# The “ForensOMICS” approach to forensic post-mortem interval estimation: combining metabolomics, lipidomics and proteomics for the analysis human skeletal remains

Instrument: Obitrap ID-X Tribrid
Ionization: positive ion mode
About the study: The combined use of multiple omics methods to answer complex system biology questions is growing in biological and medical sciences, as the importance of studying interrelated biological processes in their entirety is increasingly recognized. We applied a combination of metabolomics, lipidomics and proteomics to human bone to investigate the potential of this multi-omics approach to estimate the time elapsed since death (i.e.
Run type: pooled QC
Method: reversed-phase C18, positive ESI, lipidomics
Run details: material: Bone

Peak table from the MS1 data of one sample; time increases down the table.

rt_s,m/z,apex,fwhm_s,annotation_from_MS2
93,526.431,3.2e6,5,
93,482.405,2.7e6,6,
95,687.431,3.2e6,5,
95,709.444,3.1e6,5,
95,665.419,3.0e6,4,
95,731.458,2.9e6,5,
95,621.392,2.8e6,4,
95,775.483,2.7e6,5,
95,643.405,2.6e6,5,
98,608.385,3.4e6,4,C26H58NO14+
98,652.411,2.3e6,5,C28H62NO15+
98,476.306,6.3e6,3,
98,520.332,5.1e6,4,
98,564.358,4.1e6,4,
99,432.280,6.7e6,4,
99,365.106,2.6e6,3,
99,388.255,5.6e6,5,
99,393.210,2.6e6,3,
113,980.593,2.9e6,4,
113,1024.619,2.4e6,2,
115,892.540,6.1e6,6,
115,848.514,5.9e6,5,
115,936.566,4.3e6,6,
117,849.517,3.3e6,4,
117,804.489,5.1e6,5,
117,760.462,4.2e6,4,
119,716.436,4.0e6,6,
121,672.410,4.5e6,4,
121,996.603,3.2e6,5,
121,628.384,2.7e6,5,C36H54NO8+
123,952.577,3.5e6,4,
123,704.511,3.1e6,14,
123,660.485,3.0e6,13,
123,637.468,6.4e6,39,
123,908.551,3.5e6,5,
123,616.459,2.7e6,11,
126,459.489,1.1e7,5,
126,766.531,3.0e6,4,
126,810.557,2.8e6,5,
126,864.525,2.8e6,5,
126,820.499,2.7e6,4,
128,722.505,2.5e6,6,
130,358.295,3.3e6,6,
130,678.478,2.7e6,6,
132,634.452,2.7e6,5,
132,611.428,3.3e6,6,
133,520.339,2.4e6,6,LPC 18:2; C26H50NO7P [M+H]+
135,396.348,3.1e6,9,
141,485.290,5.1e6,5,
141,463.131,2.6e6,5,
141,502.317,2.4e6,5,
142,530.347,9.8e6,4,
142,600.468,2.3e6,6,
145,496.340,6.0e7,6,
145,622.467,5.4e6,6,
145,799.557,3.7e6,5,
145,821.570,2.9e6,4,
145,556.442,2.5e6,7,
145,843.583,2.3e6,7,
146,522.355,2.4e7,6,LPC 18:1; C26H52NO7P [M+H]+
146,518.322,1.9e7,3,
146,777.544,4.8e6,5,
146,512.416,3.0e6,5,
146,570.457,2.7e6,5,
146,614.483,2.4e6,9,
146,631.454,2.3e6,6,
147,544.337,7.7e6,3,
147,755.530,5.3e6,8,
147,645.503,3.8e6,5,
147,643.488,2.8e6,5,
147,468.390,2.6e6,8,
150,636.483,1.7e7,6,
150,733.518,6.5e6,9,
151,711.504,7.6e6,8,
151,690.495,2.8e6,10,
151,480.345,2.5e6,6,C24H51NO6P+
154,689.491,1.0e7,8,
154,667.478,1.0e7,8,
157,650.499,4.7e7,3,
157,645.465,1.6e7,6,
157,623.452,1.5e7,5,
157,582.207,1.2e7,3,
157,482.361,6.6e6,5,
157,782.504,4.0e6,3,Dinactin; C42H68O12 [M+NH4]+
157,482.405,3.2e6,11,
157,792.562,2.6e6,7,
157,438.379,2.4e6,11,
158,601.439,9.3e6,8,
158,371.102,6.5e6,5,
158,554.176,5.5e6,4,
158,508.376,6.1e6,6,
159,546.400,3.0e6,6,
161,360.311,1.1e7,5,
161,579.426,8.3e6,6,
163,557.413,7.9e6,7,
163,607.095,2.5e6,10,
163,664.515,1.1e7,7,C39H70NO7+
166,535.400,5.1e6,9,
166,665.518,4.3e6,7,
166,577.744,3.1e6,8,
